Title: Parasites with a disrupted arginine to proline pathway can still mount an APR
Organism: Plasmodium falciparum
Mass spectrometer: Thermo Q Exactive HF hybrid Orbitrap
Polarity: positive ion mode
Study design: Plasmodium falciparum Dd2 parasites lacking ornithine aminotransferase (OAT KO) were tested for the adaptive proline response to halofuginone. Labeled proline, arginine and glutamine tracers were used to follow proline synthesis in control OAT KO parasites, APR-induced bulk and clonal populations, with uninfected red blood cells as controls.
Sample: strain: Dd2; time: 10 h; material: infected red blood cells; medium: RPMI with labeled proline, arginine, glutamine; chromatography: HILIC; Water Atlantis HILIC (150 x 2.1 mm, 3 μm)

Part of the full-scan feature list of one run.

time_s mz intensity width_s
103 462.323 4.0e5 4
104 196.169 3.0e6 4
104 149.023 2.5e6 1
104 102.128 2.0e6 10
104 336.325 4.4e5 5
104 371.315 3.7e5 5
104 409.182 6.7e5 4
105 421.284 1.4e6 5
106 420.331 3.5e6 5
106 403.232 5.7e5 4
106 363.252 5.2e5 5
106 383.330 1.9e6 6
106 171.138 9.7e5 5
106 403.304 3.4e5 5
107 196.169 2.9e6 2
107 379.237 5.0e5 4
107 313.143 3.9e5 4
107 172.115 1.7e6 7
107 528.425 1.1e6 6
107 526.410 4.0e5 6
108 502.410 7.7e5 6
108 365.221 4.3e5 3
108 530.441 4.0e5 6
108 196.169 3.0e6 4
108 279.158 5.7e5 7
108 251.046 5.4e5 4
108 425.304 3.9e5 4
108 163.075 1.4e6 3
108 116.053 5.2e5 5
108 343.153 4.8e5 3
109 713.654 4.1e5 3
109 531.407 1.9e6 3
109 512.300 1.6e6 3
109 307.226 4.4e5 4
109 269.247 4.4e5 4
109 327.077 3.4e5 3
109 255.231 3.4e5 4
109 76.179 3.4e5 3
109 546.285 9.2e5 3
109 325.236 6.2e5 4
109 229.143 4.3e5 6
109 478.315 4.1e5 4
110 447.382 1.6e6 4
110 683.607 4.9e5 4
110 149.060 4.0e5 4
110 313.237 3.7e5 6
110 339.288 1.9e6 3
110 657.592 1.7e6 4
110 638.571 1.6e6 3
110 149.096 1.1e6 9
110 730.681 7.0e5 4
110 707.604 5.8e5 3
110 438.226 4.2e5 4
111 612.555 1.1e6 3
111 639.574 6.4e5 4
111 610.539 6.0e5 4
111 640.587 4.2e5 3
112 227.200 3.9e5 6
112 341.304 3.8e5 3
112 250.987 1.6e6 5
112 223.988 1.2e6 4
112 270.279 9.3e5 4
112 376.258 6.0e5 4
112 421.316 5.2e5 3
112 394.288 3.6e5 4
113 393.285 1.5e6 5
113 699.602 4.9e5 6
113 277.127 2.1e6 5
113 203.091 7.4e5 5
113 157.049 6.2e5 5
113 449.148 5.8e5 4
113 729.649 4.5e5 3
113 462.201 4.1e5 4
113 522.237 3.7e5 3
114 196.169 2.9e6 4
114 263.081 2.6e6 3
114 723.599 8.4e5 3
114 293.091 3.6e5 5
114 198.185 3.6e6 3
114 284.294 3.5e5 4
115 630.617 2.9e6 3
115 650.643 1.1e6 4
115 77.956 1.1e6 4
115 746.675 9.1e5 4
115 77.957 6.9e5 3
115 78.067 4.9e5 4
115 670.610 3.8e5 4
115 674.643 3.5e5 4
115 267.171 2.6e6 2
115 628.601 1.4e6 3
115 211.109 5.0e5 3
115 198.185 3.6e6 2
115 98.984 8.2e5 4
115 620.596 8.0e5 3
115 622.612 7.6e5 3
115 156.138 6.7e5 3
116 174.149 6.2e5 4
116 279.076 5.5e5 3
117 641.259 1.3e6 4
117 401.340 8.5e5 3
117 119.086 7.0e5 1
117 210.112 3.9e5 3
117 508.207 3.7e5 4
117 178.086 5.2e5 3
117 182.154 3.7e5 4
117 655.275 4.2e5 5
117 566.549 6.5e5 3
118 135.080 1.9e6 1
118 568.565 4.8e5 3
118 520.508 2.2e6 3
118 120.089 1.4e6 1
118 186.221 1.2e6 6
118 536.503 5.1e5 3
118 493.217 4.9e5 3
118 540.535 4.3e5 2
118 560.500 3.9e5 2
118 196.169 3.3e6 4
119 91.054 1.3e6 1
119 163.075 6.7e5 3
119 397.200 2.0e6 3
119 295.117 1.8e6 3
119 103.801 1.1e6 3
119 488.300 6.9e5 3
119 108.058 5.9e5 3
119 239.127 5.4e5 5
119 108.059 5.0e5 3
119 147.065 3.6e5 3
119 107.085 1.4e6 4
119 103.802 9.7e5 3
119 637.622 8.6e5 2
120 91.054 1.2e6 2
120 208.169 7.8e5 1
120 133.065 7.8e5 4
120 136.021 3.9e5 4
120 158.027 1.6e6 21
120 438.196 1.2e6 3
121 244.190 3.3e6 4
121 387.192 2.5e6 3
121 208.169 1.3e6 3
121 191.143 5.2e5 4
121 173.132 4.4e5 4
121 211.169 4.1e5 4
121 94.065 6.0e5 1
121 611.248 4.1e5 7
121 320.084 3.4e5 4
122 209.153 9.1e5 4
122 94.065 7.3e5 2
122 247.226 6.6e5 3
122 245.193 4.5e5 4
122 420.346 4.0e5 3
122 478.196 3.9e5 3
122 217.107 3.8e5 3
122 290.159 3.5e5 4
122 196.169 3.4e6 2
122 102.128 1.7e6 6
122 74.096 9.3e5 4
122 431.383 5.2e5 3
123 192.138 2.0e6 3
123 237.992 1.2e6 4
123 269.128 9.0e5 8
123 338.092 6.2e5 4
123 133.064 3.8e5 1
123 310.060 3.1e6 4
123 284.294 9.5e5 3
123 501.988 7.7e5 3
123 223.976 7.4e5 4
123 194.154 4.2e5 91
123 266.000 4.9e5 4
123 282.029 3.5e5 3
124 158.154 3.0e6 1
124 354.336 1.4e6 3
124 283.050 5.5e5 3
124 451.172 4.5e5 2
124 429.190 3.3e6 3
124 256.117 7.4e5 3
124 119.086 3.6e6 2
124 446.216 3.3e6 3
124 350.325 6.4e5 3
124 224.091 4.6e5 5
124 196.169 3.4e6 2
124 249.205 7.9e5 2
124 474.248 5.9e5 2
124 333.299 3.6e5 3
125 100.075 3.3e6 13
125 352.320 2.5e6 3
125 336.310 1.1e6 2
125 717.612 9.6e5 3
125 171.138 9.5e5 2
125 277.200 8.6e5 2
125 294.227 7.7e5 2
125 445.185 1.7e6 3
125 462.211 1.5e6 3
125 319.283 8.0e5 2
125 225.148 4.0e5 4
125 322.294 3.5e5 2
125 256.263 4.1e5 3
126 291.252 1.1e6 2
126 308.279 9.5e5 2
126 235.190 6.0e5 2
126 200.201 4.8e5 2
126 153.077 4.7e5 13
126 279.179 4.5e5 2
126 183.078 2.1e6 2
126 195.087 1.3e6 8
126 235.153 4.5e5 2
126 197.117 3.4e5 7
127 315.133 3.0e6 2
127 255.112 2.9e6 2
127 448.232 2.5e6 2
127 431.205 2.5e6 2
127 172.169 2.4e6 2
127 123.081 1.8e6 3
127 297.132 1.4e6 2
127 336.325 1.3e6 2
127 361.138 9.2e5 2
127 95.085 9.0e5 2
127 107.070 8.6e5 2
127 256.226 8.3e5 2
127 298.273 7.9e5 2
127 380.336 6.7e5 2
127 115.075 6.7e5 2
127 293.195 6.5e5 2
127 101.060 6.5e5 2
127 394.352 6.4e5 2
127 424.362 6.2e5 2
127 345.143 6.1e5 2
127 121.101 5.7e5 2
127 169.086 5.5e5 7
127 89.060 5.3e5 3
127 375.154 5.2e5 2
127 438.378 5.1e5 2
127 377.170 4.8e5 2
127 296.258 4.5e5 2
127 302.268 4.5e5 1
127 329.149 4.5e5 2
127 280.263 4.3e5 2
127 348.289 4.0e5 2
127 368.263 3.9e5 2
127 347.159 3.8e5 2
127 370.331 3.8e5 2
127 197.153 3.8e5 2
127 181.122 3.7e5 3
127 476.263 3.5e5 2
127 144.138 3.5e5 2
127 88.764 3.4e5 2
127 452.394 3.4e5 2
127 229.199 3.2e6 2
127 301.117 2.7e6 2
127 279.093 2.6e6 2
127 603.534 2.2e6 2
127 181.026 1.7e6 2
127 601.518 1.5e6 2
127 333.144 1.5e6 2
127 211.169 1.3e6 2
127 313.273 1.2e6 3
127 577.518 1.1e6 2
127 193.159 1.1e6 2
127 242.211 1.1e6 2
127 97.065 9.7e5 4
127 183.101 9.5e5 2
127 212.164 8.3e5 2
127 172.133 8.3e5 4
127 575.502 7.6e5 2
127 599.502 7.5e5 2
127 282.278 7.5e5 2
127 200.164 7.3e5 2
127 109.101 7.2e5 4
127 211.133 7.1e5 5
127 155.106 7.1e5 3
127 175.148 6.3e5 2
127 167.106 6.2e5 5
127 141.091 6.1e5 4
127 324.289 5.9e5 2
127 377.044 5.4e5 2
127 230.175 5.3e5 2
127 153.091 5.2e5 4
127 343.187 5.2e5 2
127 133.065 5.1e5 4
127 216.195 5.0e5 3
127 137.096 4.8e5 4
127 230.102 4.6e5 2
127 139.075 4.1e5 4
127 251.164 4.1e5 3
127 111.080 4.0e5 8
127 316.284 3.9e5 2
127 314.304 3.8e5 2
127 99.044 3.8e5 13
127 227.127 3.7e5 4
127 625.517 3.5e5 2
127 147.931 1.6e6 2
127 149.931 1.4e6 2
127 190.957 1.2e6 2
127 207.159 1.1e6 9
127 217.107 4.5e5 3
127 401.340 3.5e5 3
127 385.345 3.4e5 3
127 188.957 1.3e6 3
127 497.059 3.8e5 9
128 638.570 4.7e5 3
128 339.288 9.0e5 3
128 369.351 7.2e5 4
128 118.065 8.9e5 13
128 141.000 7.1e5 8
129 158.027 2.1e6 3
129 216.085 1.1e6 8
129 728.168 6.4e5 5
131 187.225 8.4e5 3
131 501.053 3.6e5 9
131 446.053 7.7e5 11
131 713.065 6.9e5 11
131 336.052 6.7e5 11
131 711.068 5.7e5 9
131 499.056 4.8e5 10
131 179.040 4.6e5 11
131 342.043 4.1e5 11
131 285.046 3.7e5 13
132 338.049 1.3e6 13
132 448.050 5.1e5 11
133 163.133 1.4e6 4
133 717.059 3.5e5 10
133 265.003 1.9e6 6
134 340.046 1.0e6 13
134 444.056 7.0e5 13
134 177.043 4.6e5 13
135 196.169 2.8e6 6
137 100.075 3.0e6 2
137 207.159 4.1e5 2
138 163.133 1.2e6 2
138 100.075 3.2e6 5
138 250.987 3.1e6 11
138 265.003 1.7e6 1
139 196.169 3.1e6 3
139 100.076 2.8e6 2
140 199.189 5.4e5 1
140 265.003 1.6e6 2
141 250.987 2.9e6 4
141 163.133 1.2e6 6
142 265.003 1.8e6 2
142 701.617 3.7e5 6
143 118.065 4.9e5 2
145 196.169 3.4e6 5
145 265.003 1.6e6 5
145 118.065 5.1e5 1
145 195.087 8.3e5 5
146 100.075 3.6e6 7
147 158.027 1.0e6 2
147 118.065 5.0e5 6
147 196.169 3.3e6 2
147 163.133 1.1e6 3
148 250.987 2.9e6 12
148 125.090 1.8e6 3
148 153.077 4.8e5 4
148 125.090 1.6e6 1
148 158.027 1.0e6 1
149 100.076 2.7e6 2
150 196.169 3.3e6 6
150 100.075 3.2e6 2
150 195.088 1.9e6 14
150 153.077 6.1e5 17
151 199.180 8.8e5 2
151 183.078 4.3e5 2
151 448.232 3.6e5 2
151 315.133 1.5e6 2
151 328.320 1.2e6 2
151 301.117 1.2e6 6
151 172.169 1.1e6 2
151 326.304 9.9e5 2
151 681.648 9.6e5 2
151 211.169 7.7e5 2
151 193.159 7.5e5 2
151 74.096 6.5e5 15
151 333.144 6.4e5 6
151 175.148 4.3e5 2
151 256.226 4.0e5 2
152 300.289 2.3e6 2
152 95.085 4.0e5 2
152 100.075 3.3e6 2
152 244.190 3.0e6 2
152 201.232 5.1e5 12
152 224.185 4.1e5 3
152 131.107 3.4e5 3
152 207.159 2.9e6 3
152 200.164 9.2e5 2
153 279.093 8.0e5 3
153 212.164 5.1e5 2
153 100.075 3.3e6 1
153 158.027 1.3e6 14
154 102.128 1.8e6 11
155 199.188 7.0e5 2
155 100.075 3.1e6 1
155 74.096 6.5e5 3
155 630.191 5.8e5 9
155 683.194 3.5e5 9
156 118.065 5.0e5 6
156 250.987 2.6e6 7
156 102.091 4.6e5 2
156 100.075 3.3e6 4
157 102.091 5.0e5 5
158 100.076 3.3e6 2
159 361.138 7.3e5 16
